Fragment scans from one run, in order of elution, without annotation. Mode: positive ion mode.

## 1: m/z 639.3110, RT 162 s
[86.1028,10]
[126.0620,7]
[133.0646,11]
[147.0479,5]
[173.1337,5]
[181.0510,5]
[187.0745,8]
[196.0997,10]
[204.1015,14]
[240.0910,8]
[254.1531,17]
[267.1256,6]
[272.1625,21]
[294.2241,7]
[298.1687,10]
[299.1262,10]
[316.1782,5]
[317.1858,8]
[343.2011,18]
[357.2038,17]
[375.2153,100]
[376.2147,16]
[440.2574,32]
[441.2637,7]
[475.2519,12]
[476.2598,6]
[487.2062,31]
[488.2102,5]

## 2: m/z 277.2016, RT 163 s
[84.0864,14]
[107.0544,52]
[108.0553,8]
[112.1184,8]
[130.0702,7]
[132.0851,8]
[144.0844,14]
[146.0646,7]
[148.0816,6]
[149.0606,7]
[156.0821,12]
[158.1000,12]
[168.0826,8]
[176.0504,12]
[183.0365,10]
[184.0785,14]
[186.0689,9]
[186.0950,19]
[204.0779,6]
[206.1205,100]
[207.1266,11]
[227.0255,6]
[230.0600,14]
[231.0527,6]
[245.0398,10]
[248.0665,11]
[275.0812,17]
[275.1140,11]

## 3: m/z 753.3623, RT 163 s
[132.1054,9]
[135.0483,10]
[136.0804,4]
[138.0607,5]
[154.0890,5]
[173.1320,11]
[180.0710,7]
[181.0535,53]
[182.0547,8]
[183.0678,5]
[196.1004,43]
[197.1038,5]
[219.1377,56]
[220.1403,6]
[222.0789,8]
[237.1249,4]
[239.1045,6]
[240.0901,54]
[241.0935,8]
[281.1166,34]
[299.1266,100]
[300.1307,15]
[306.1585,4]
[317.1373,84]
[318.1407,10]
[517.2527,10]
[535.2619,44]
[536.2636,13]

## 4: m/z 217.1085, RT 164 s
[84.0890,5]
[118.0707,7]
[142.0688,5]
[143.0773,11]
[144.0841,100]
[145.0893,14]
[155.0660,8]
[169.0811,11]

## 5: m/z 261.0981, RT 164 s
[84.0857,10]
[115.0596,6]
[116.0583,5]
[118.0673,5]
[121.0725,6]
[130.0681,6]
[141.0565,5]
[142.0694,25]
[143.0779,7]
[145.0800,9]
[146.0631,6]
[170.0642,100]
[171.0697,8]
[188.0739,26]
[189.0782,5]
[218.1051,5]
[231.0809,7]

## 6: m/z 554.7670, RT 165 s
[116.0739,10]
[135.0487,10]
[136.0802,5]
[139.0912,10]
[161.0954,35]
[181.0522,28]
[189.0908,25]
[196.0996,17]
[205.1228,33]
[206.1237,7]
[213.1280,9]
[240.0884,13]
[267.1260,10]
[280.1586,9]
[288.1562,5]
[298.1687,14]
[299.1278,20]
[306.1680,19]
[307.1716,6]
[316.1797,9]
[317.1369,12]
[339.1933,7]
[357.2053,18]
[358.2084,7]
[375.2162,100]
[376.2212,22]
[393.2202,6]
[487.2052,21]

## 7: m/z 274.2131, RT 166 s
[70.0685,4]
[84.0853,9]
[94.0699,8]
[108.0878,5]
[121.1050,6]
[128.1115,7]
[129.0702,5]
[131.0895,5]
[146.0658,5]
[147.0668,5]
[156.0837,19]
[169.0811,9]
[172.0687,5]
[184.0807,16]
[185.0885,5]
[194.1925,24]
[196.1738,63]
[197.1760,7]
[206.1218,6]
[209.0956,5]
[215.0835,9]
[220.1721,21]
[224.1065,5]
[238.1832,67]
[239.1854,8]
[256.1565,5]
[256.1943,100]
[257.2027,7]

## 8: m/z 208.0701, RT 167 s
[116.0542,12]
[134.0645,17]
[144.0490,23]
[148.0437,5]
[162.0593,100]
[163.0624,7]

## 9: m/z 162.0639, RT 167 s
[89.0438,35]
[106.0705,6]
[107.0541,10]
[116.0542,100]
[117.0588,10]
[133.0570,9]
[134.0641,34]
[144.0490,59]
[145.0532,7]

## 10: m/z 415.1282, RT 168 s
[162.0593,100]
[163.0624,11]
[190.0538,13]
[208.0641,62]
[209.0677,7]

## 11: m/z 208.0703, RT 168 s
[116.0541,14]
[134.0645,18]
[144.0489,26]
[148.0437,7]
[162.0592,100]
[163.0622,6]

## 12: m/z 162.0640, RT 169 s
[89.0440,37]
[91.0595,4]
[106.0700,8]
[107.0544,12]
[116.0541,100]
[117.0593,9]
[133.0567,8]
[134.0645,35]
[144.0492,61]
[145.0524,6]

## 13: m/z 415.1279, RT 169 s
[162.0592,100]
[163.0624,11]
[190.0538,17]
[208.0642,53]
[209.0673,6]

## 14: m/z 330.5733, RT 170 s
[162.0592,100]
[163.0623,10]
[190.0541,6]
[192.0378,4]
[202.0222,6]
[208.0643,6]
[210.0473,7]
[220.0323,8]
[228.0584,6]
[238.0422,11]
[246.0107,5]
[254.0367,6]
[256.0527,14]
[264.0209,19]
[282.0316,40]
[300.0414,8]

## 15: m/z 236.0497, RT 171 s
[116.0532,9]
[133.0551,4]
[134.0627,15]
[136.0798,4]
[144.0489,20]
[160.0846,6]
[162.0596,100]
[163.0607,6]
[192.0364,7]
[202.0189,7]
[205.9937,6]
[208.0102,6]
[210.0466,7]
[220.0323,10]
[226.0231,6]
[228.0556,9]
[233.9862,5]

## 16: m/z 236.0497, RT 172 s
[106.0712,4]
[107.0538,5]
[116.0539,7]
[133.0565,5]
[134.0640,13]
[144.0493,19]
[145.0543,6]
[146.0643,6]
[148.0432,9]
[162.0594,100]
[163.0634,8]
[192.0358,12]
[202.0206,6]
[208.0079,6]
[210.0488,7]
[220.0320,9]
[226.0216,6]
[228.0604,7]

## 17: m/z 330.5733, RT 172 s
[144.0489,5]
[162.0595,100]
[163.0622,9]
[190.0544,6]
[202.0217,6]
[208.0634,5]
[210.0481,7]
[220.0307,7]
[228.0571,6]
[238.0424,13]
[246.0092,5]
[254.0376,7]
[256.0524,15]
[264.0212,15]
[282.0320,42]
[300.0425,7]

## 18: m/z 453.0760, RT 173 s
[84.0864,5]
[86.1024,4]
[110.0738,6]
[136.0831,4]
[156.0798,5]
[162.0601,63]
[163.0630,6]
[185.0984,5]
[190.0549,13]
[202.0241,6]
[206.1229,4]
[208.0646,25]
[220.0311,4]
[228.0565,8]
[230.0465,8]
[238.0409,7]
[243.0910,4]
[246.0155,20]
[252.0266,6]
[254.0345,5]
[256.0525,22]
[264.0221,31]
[282.0325,100]
[283.0342,9]
[300.0419,20]
[437.2070,5]
[450.2399,4]
[451.2130,5]

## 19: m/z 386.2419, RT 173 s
[95.0659,8]
[110.0761,100]
[111.0578,4]
[111.0785,8]
[112.0914,8]
[156.0818,54]
[162.0592,6]
[340.2263,70]
[341.2266,13]
[342.2398,11]

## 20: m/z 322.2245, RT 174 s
[84.0857,6]
[107.0516,5]
[130.0918,5]
[144.0856,6]
[151.1266,92]
[152.1286,7]
[162.0594,12]
[203.0571,4]
[206.1201,7]
[219.1870,4]
[233.0346,5]
[234.2002,13]
[235.1835,49]
[236.1879,4]
[236.2136,8]
[246.0445,4]
[276.2105,18]
[278.2258,100]
[279.2281,12]
[280.0013,4]
[280.2056,38]
[281.2097,7]
[304.2020,5]

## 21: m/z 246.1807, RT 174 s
[84.0870,4]
[85.0337,26]
[86.1020,7]
[134.0635,5]
[144.0502,15]
[160.0453,5]
[162.0588,100]
[163.0614,10]
[188.0405,5]
[192.0346,5]
[202.0205,7]
[208.0327,8]
[210.0477,15]
[220.0314,9]
[228.0578,17]
[236.0253,10]
[238.0426,15]
[239.0463,5]

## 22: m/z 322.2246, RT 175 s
[84.0863,6]
[86.1009,7]
[107.0540,6]
[150.1183,5]
[151.1275,100]
[152.1324,11]
[162.0595,7]
[206.1214,4]
[219.1884,9]
[234.2013,16]
[235.1836,46]
[236.1860,6]
[236.2173,11]
[260.2159,4]
[276.2100,21]
[278.1343,6]
[278.2259,100]
[279.2292,16]
[280.1730,9]
[280.2062,32]
[281.2076,4]
[282.0321,5]
[304.2050,6]

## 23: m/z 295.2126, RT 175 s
[84.0864,12]
[100.0824,5]
[102.0949,10]
[107.0543,77]
[108.0545,9]
[110.0755,5]
[120.0854,5]
[149.0633,9]
[161.1110,20]
[162.0570,8]
[173.0270,5]
[191.0387,12]
[206.1205,100]
[207.1238,15]
[226.0452,6]
[238.0474,4]
[252.0491,7]
[278.1768,59]
[279.1813,12]

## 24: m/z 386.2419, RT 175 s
[70.0706,6]
[84.0851,8]
[86.1013,4]
[95.0662,14]
[110.0761,100]
[111.0791,12]
[112.0914,4]
[129.1072,6]
[136.0817,10]
[140.0747,5]
[156.0814,55]
[158.1036,5]
[162.0598,8]
[164.0670,5]
[169.0641,5]
[190.0508,5]
[225.1338,4]
[265.1802,4]
[278.0814,6]
[281.1876,4]
[283.1224,5]
[284.1650,5]
[338.2099,7]
[340.2263,73]
[341.2210,17]
[342.2417,10]
[368.2290,6]
[384.2146,15]

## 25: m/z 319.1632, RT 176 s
[132.0490,5]
[150.0596,8]
[151.0645,6]
[151.1273,13]
[231.0804,29]
[233.1428,9]
[235.1848,6]
[259.1222,33]
[260.1223,5]
[277.1327,100]
[278.1351,12]
[278.2263,10]
[280.2031,5]
[284.1167,13]
[302.1279,34]
[303.1281,5]

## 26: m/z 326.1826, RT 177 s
[110.0759,13]
[162.0606,5]
[253.1574,7]
[262.1559,9]
[265.1612,5]
[280.1690,100]
[281.1702,12]

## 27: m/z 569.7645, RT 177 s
[116.0755,7]
[135.0498,10]
[136.0802,8]
[139.0913,18]
[150.0622,12]
[159.1172,71]
[160.1201,16]
[162.0593,9]
[177.0576,8]
[180.0674,7]
[181.0529,25]
[187.1118,33]
[196.0988,20]
[240.0884,21]
[249.1271,8]
[254.1370,7]
[280.1578,7]
[298.1655,13]
[299.1294,21]
[316.1750,8]
[317.1332,13]
[319.1570,7]
[357.2050,24]
[375.2139,100]
[376.2194,23]
[393.2259,8]
[487.2068,23]
[488.2069,11]

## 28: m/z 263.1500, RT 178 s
[70.0715,9]
[93.0758,4]
[103.0591,10]
[110.0744,4]
[116.0756,33]
[120.0852,100]
[121.0900,6]
[130.0304,4]
[145.0332,5]
[147.0963,4]
[177.0662,17]
[203.0491,11]
[219.0810,5]
[219.1541,6]
[221.0587,24]
[247.0755,17]

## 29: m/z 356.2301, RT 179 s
[83.0661,6]
[84.0864,18]
[95.0654,20]
[110.0762,100]
[111.0792,12]
[112.0902,5]
[122.0763,7]
[123.0478,6]
[128.0771,7]
[129.1050,9]
[130.0927,6]
[136.0788,5]
[146.0639,6]
[156.0805,51]
[162.0558,7]
[180.0754,10]
[182.0852,7]
[207.1524,6]
[208.0813,6]
[282.1905,5]
[297.1300,7]
[299.1180,8]
[308.1998,13]
[310.2154,46]
[311.2153,8]
[312.2261,6]
[340.1698,6]
[354.2013,15]

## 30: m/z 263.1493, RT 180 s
[70.0713,11]
[103.0589,15]
[105.0759,5]
[116.0758,19]
[119.0880,4]
[120.0851,100]
[121.0892,6]
[161.1361,8]
[177.0587,4]
[221.0595,7]

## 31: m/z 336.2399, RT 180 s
[84.0859,10]
[100.0789,7]
[107.0541,42]
[114.0952,13]
[129.1056,5]
[130.0704,10]
[137.0629,6]
[143.1211,10]
[147.0477,10]
[149.0660,9]
[150.0603,7]
[162.0595,8]
[171.1547,9]
[176.0724,6]
[177.0632,6]
[206.1211,100]
[207.1262,13]
[234.1261,40]
[235.1247,13]
[261.1277,5]
[278.1524,6]
[279.1362,13]
[290.2249,15]
[303.1467,9]
[304.1331,9]
[319.2022,39]
[320.2119,7]
[334.2132,25]

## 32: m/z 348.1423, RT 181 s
[84.0867,4]
[105.0623,14]
[129.1075,10]
[130.0552,4]
[132.0490,64]
[133.0554,8]
[142.0936,4]
[170.0829,4]
[176.0760,5]
[206.1225,8]
[216.1151,7]
[234.1246,5]
[244.1116,39]
[245.1152,5]
[248.1423,17]
[249.1288,7]
[313.0997,6]
[329.1224,6]
[330.1220,100]
[331.1235,15]

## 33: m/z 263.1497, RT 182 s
[70.0708,5]
[84.0854,5]
[91.0611,5]
[95.0907,5]
[103.0587,17]
[110.0753,6]
[116.0768,18]
[119.0892,6]
[120.0856,100]
[121.0889,7]
[130.0686,5]
[138.1331,5]
[145.1064,4]
[151.0892,4]
[155.0769,6]
[158.0632,6]
[161.1350,6]
[177.0642,5]
[184.1383,6]
[186.0625,4]

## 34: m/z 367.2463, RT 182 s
[84.0865,17]
[110.0759,5]
[126.0958,6]
[130.0910,15]
[132.0507,7]
[137.0754,9]
[151.1287,4]
[153.1064,6]
[168.0712,4]
[172.1002,5]
[178.1111,5]
[179.1220,84]
[180.1249,11]
[182.0854,7]
[244.1106,5]
[262.1955,26]
[263.1790,11]
[304.2052,15]
[308.1993,13]
[330.1225,21]
[348.1339,26]
[350.2098,100]
[351.2145,16]

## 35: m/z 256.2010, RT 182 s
[96.0864,6]
[108.0860,5]
[122.1011,5]
[132.0494,5]
[220.1734,62]
[221.1771,6]
[238.1838,100]
[239.1866,9]

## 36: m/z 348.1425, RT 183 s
[105.0632,10]
[120.0487,4]
[132.0489,69]
[133.0557,6]
[206.1215,5]
[216.1169,7]
[244.1112,50]
[248.1434,13]
[313.0978,8]
[329.1164,5]
[330.1225,100]
[331.1284,17]

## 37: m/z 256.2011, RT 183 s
[108.0859,6]
[122.1013,5]
[124.1167,4]
[220.1728,60]
[221.1763,8]
[238.1842,100]
[239.1883,9]

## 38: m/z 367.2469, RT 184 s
[84.0868,23]
[121.0695,8]
[130.0901,17]
[132.0495,12]
[136.0791,7]
[137.0740,10]
[140.0741,8]
[153.1063,7]
[168.0702,7]
[172.1012,7]
[176.0832,9]
[178.1149,6]
[179.1215,100]
[180.1237,16]
[182.0860,24]
[203.1179,6]
[244.1099,15]
[262.1945,39]
[263.1819,6]
[304.2062,13]
[308.2025,17]
[330.1235,60]
[331.1245,8]
[348.1324,65]
[349.1384,11]
[349.2220,6]
[350.2102,95]
[351.2137,18]

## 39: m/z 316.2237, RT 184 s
[81.0750,16]
[84.0864,17]
[86.1026,10]
[87.0491,7]
[95.0907,7]
[102.0967,100]
[110.0752,14]
[120.0866,10]
[123.0843,8]
[123.1213,39]
[128.1126,12]
[129.1076,7]
[130.0696,15]
[130.0950,6]
[134.0642,7]
[136.0792,8]
[146.0682,6]
[156.0795,7]
[157.0783,7]
[170.0629,10]
[178.0770,12]
[195.0930,10]
[231.0784,10]
[239.1187,6]
[244.1098,7]
[277.1298,14]
[282.0427,7]
[302.1325,8]

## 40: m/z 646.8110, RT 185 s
[132.1063,9]
[139.0917,7]
[145.0659,6]
[181.0540,12]
[187.1121,8]
[196.1019,6]
[226.1187,5]
[240.0907,8]
[247.1300,9]
[260.0906,16]
[267.1268,6]
[281.1176,5]
[298.1694,9]
[299.1263,11]
[304.1497,6]
[316.1752,9]
[317.1347,7]
[357.2040,15]
[358.2061,4]
[359.1588,16]
[375.2154,100]
[376.2212,17]
[391.1853,13]
[469.1983,8]
[487.2057,28]
[488.2127,6]
[490.2545,17]
[491.2549,8]

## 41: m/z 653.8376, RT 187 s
[159.1177,17]
[181.0535,5]
[187.1116,13]
[201.1282,6]
[217.1576,6]
[240.0911,7]
[252.1369,10]
[267.1245,5]
[270.1473,36]
[271.1529,7]
[288.1596,7]
[298.1683,7]
[299.1257,6]
[304.1899,5]
[316.1783,6]
[317.1391,10]
[341.2234,6]
[357.2053,16]
[359.2311,6]
[369.2171,10]
[375.2154,100]
[376.2173,21]
[387.2282,10]
[469.1999,5]
[487.2066,37]
[488.2101,9]
[504.3061,10]
[505.3056,5]

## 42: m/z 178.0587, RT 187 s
[69.0048,5]
[91.0598,6]
[93.0373,6]
[104.0530,9]
[105.0465,6]
[108.0495,6]
[110.0648,7]
[128.0544,33]
[129.0332,9]
[129.0515,6]
[130.0682,14]
[132.0490,100]
[136.0447,15]
[138.0416,8]
[145.0575,6]
[146.0645,55]
[147.0662,5]
[160.0431,8]

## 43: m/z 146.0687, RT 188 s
[91.0594,14]
[95.0551,4]
[105.0499,6]
[117.0620,8]
[119.0551,5]
[128.0542,100]
[129.0508,31]
[130.0501,6]

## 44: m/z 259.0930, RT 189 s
[105.0756,8]
[106.0687,5]
[116.0749,8]
[120.0850,10]
[130.0695,5]
[131.0652,8]
[133.0808,7]
[143.0657,6]
[146.0640,27]
[150.0595,6]
[158.0755,11]
[170.0742,24]
[171.0836,4]
[188.0858,100]
[189.0887,11]
[206.0983,4]
[214.0639,86]
[215.0659,25]
[216.0784,19]
[220.0287,4]
[232.0755,89]
[233.0799,7]
[234.1240,10]
[238.0434,8]
[241.0759,4]
[257.1975,7]

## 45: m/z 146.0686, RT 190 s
[91.0600,16]
[101.0444,4]
[105.0501,8]
[117.0611,11]
[118.0694,4]
[128.0542,100]
[129.0505,34]
[130.0459,5]

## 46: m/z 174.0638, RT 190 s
[91.0587,7]
[104.0566,4]
[118.0693,12]
[128.0545,100]
[129.0511,13]
[132.0486,38]
[146.0642,80]
[147.0644,6]

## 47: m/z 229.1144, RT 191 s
[118.0713,7]
[128.0539,18]
[132.0520,5]
[146.0644,100]
[147.0713,7]
[156.0834,7]
[158.1012,6]
[168.0851,5]
[183.0953,18]
[184.0112,9]
[186.0260,5]
[192.0358,5]
[202.0231,34]
[203.0233,4]
[204.0337,7]
[210.0477,5]
[220.0322,56]
[222.0453,10]

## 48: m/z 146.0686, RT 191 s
[91.0594,17]
[101.0435,5]
[105.0497,8]
[117.0623,10]
[118.0692,6]
[128.0542,100]
[129.0509,34]
[130.0473,6]
[146.0647,38]

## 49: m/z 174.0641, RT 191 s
[91.0593,10]
[104.0544,9]
[105.0502,4]
[117.0626,5]
[118.0706,7]
[128.0542,100]
[129.0523,13]
[132.0486,30]
[146.0642,100]
[147.0672,8]

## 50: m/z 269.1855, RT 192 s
[81.0762,31]
[93.0749,45]
[95.0902,48]
[105.0748,51]
[107.0904,61]
[109.1061,44]
[119.0901,53]
[121.1057,32]
[123.0846,23]
[131.0892,29]
[133.1060,100]
[135.0848,60]
[145.1053,41]
[147.1209,42]
[149.0999,32]
[149.1372,30]
[159.1215,33]
[161.1371,21]
[163.1176,30]
[163.1527,29]
[173.1365,49]
[175.1167,39]
[179.1103,68]
[191.1474,39]
[193.1245,23]
[207.1405,22]
[215.1474,28]
[233.1566,27]

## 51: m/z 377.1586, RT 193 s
[172.0914,14]
[200.0856,6]
[216.0811,11]
[243.0915,100]
[244.0938,12]
[359.1385,6]

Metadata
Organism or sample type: Mus musculus
Instrument: impact
Material: feces
Infection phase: post
Treatment: Trypanosoma cruzi infection (CL+Luc)
Method: LC-MS C18 positive ESI, maXis Impact
Health: Chagas disease (infected)
Time: day 49 post-infection
Latitude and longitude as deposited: 32.84 N, 117.26 W
Extract: 50% methanol
Accession: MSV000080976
